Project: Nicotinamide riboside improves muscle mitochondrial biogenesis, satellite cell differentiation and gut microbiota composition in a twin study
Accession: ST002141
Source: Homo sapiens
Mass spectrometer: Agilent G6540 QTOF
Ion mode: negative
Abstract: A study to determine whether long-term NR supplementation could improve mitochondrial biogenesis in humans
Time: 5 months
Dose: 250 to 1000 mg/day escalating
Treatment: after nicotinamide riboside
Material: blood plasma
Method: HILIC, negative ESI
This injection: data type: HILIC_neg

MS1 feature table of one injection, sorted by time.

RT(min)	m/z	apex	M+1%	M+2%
6.53	434.990	9.2e2	-	-
6.53	256.986	9.2e2	-	-
6.53	484.996	8.3e2	-	-
6.54	382.997	1.0e3	-	-
6.54	467.001	9.6e2	-	-
6.55	524.997	9.0e2	-	-
6.56	615.006	9.7e2	-	-
6.56	406.997	8.4e2	-	-
6.56	412.994	8.2e2	-	-
6.56	586.997	8.2e2	-	-
6.57	374.995	9.0e2	-	-
6.57	416.997	8.6e2	-	-
6.58	392.985	8.5e2	-	-
6.58	466.994	8.4e2	-	-
6.58	807.010	8.0e2	-	-
6.59	432.994	1.1e3	-	-
6.59	595.004	8.0e2	-	-
6.60	300.992	8.5e2	-	-
6.61	384.994	9.6e2	-	-
6.61	502.996	8.0e2	-	-
6.62	320.996	9.6e2	-	-
6.62	478.995	9.0e2	-	-
6.62	306.998	8.4e2	-	-
6.63	374.990	9.0e2	-	-
6.63	619.002	8.6e2	-	-
6.63	430.990	7.9e2	-	-
6.64	350.992	1.0e3	-	-
6.64	488.996	9.9e2	-	-
6.64	452.995	9.6e2	-	-
6.64	300.996	9.2e2	-	-
6.64	294.985	9.0e2	-	-
6.64	455.002	8.4e2	-	-
6.64	531.003	8.0e2	-	-
6.65	415.000	8.4e2	-	-
6.65	551.009	8.0e2	-	-
6.66	482.994	8.6e2	-	-
6.66	372.997	8.0e2	-	-
6.67	536.996	9.8e2	-	-
6.67	336.991	8.6e2	-	-
6.67	388.991	8.3e2	-	-
6.67	444.994	8.2e2	-	-
6.67	474.999	7.9e2	-	-
6.68	314.991	1.1e3	-	-
6.68	508.999	9.9e2	-	-
6.68	432.999	8.9e2	-	-
6.69	244.988	1.2e3	-	-
6.69	422.963	9.6e2	-	-
6.69	490.991	8.2e2	-	-
6.70	472.997	1.2e3	-	-
6.70	268.987	1.1e3	-	-
6.70	480.990	8.3e2	-	-
6.70	464.996	8.2e2	-	-
6.71	376.991	1.0e3	-	-
6.71	356.996	8.6e2	-	-
6.71	300.992	8.0e2	-	-
6.72	470.993	1.0e3	-	-
6.72	400.998	9.5e2	-	-
6.72	456.996	8.8e2	-	-
6.72	637.003	8.8e2	-	-
6.72	467.000	8.0e2	-	-
6.72	236.980	7.9e2	-	-
6.73	450.996	9.2e2	-	-
6.73	640.996	8.0e2	-	-
6.74	523.000	9.8e2	-	-
6.74	218.989	9.8e2	-	-
6.74	597.002	9.2e2	-	-
6.75	514.999	9.2e2	-	-
6.75	505.002	8.2e2	-	-
6.75	490.996	8.2e2	-	-
6.76	562.999	1.1e3	-	-
6.76	438.996	8.8e2	-	-
6.77	396.990	9.6e2	-	-
6.78	228.992	1.1e3	-	-
6.78	440.996	9.8e2	-	-
6.78	434.992	9.5e2	-	-
6.78	226.995	9.1e2	-	-
6.79	368.993	9.4e2	-	-
6.79	552.996	8.3e2	-	-
6.79	516.997	8.1e2	-	-
6.80	338.989	9.6e2	-	-
6.80	500.995	9.5e2	-	-
6.80	436.998	8.8e2	-	-
6.80	604.999	8.5e2	-	-
6.80	380.994	8.4e2	-	-
6.80	259.002	8.0e2	-	-
6.81	391.001	1.2e3	-	-
6.81	673.009	8.8e2	-	-
6.81	596.997	8.7e2	-	-
6.82	635.000	1.0e3	-	-
6.82	455.000	9.9e2	-	-
6.82	322.995	9.8e2	-	-
6.82	119.036	9.6e2	-	-
6.82	591.004	8.9e2	-	-
6.82	298.994	8.7e2	-	-
6.82	718.996	8.2e2	-	-
6.82	497.001	8.0e2	-	-
6.83	130.993	9.7e2	-	-
6.83	334.996	8.2e2	-	-
6.83	456.989	8.0e2	-	-
6.84	520.998	9.5e2	-	-
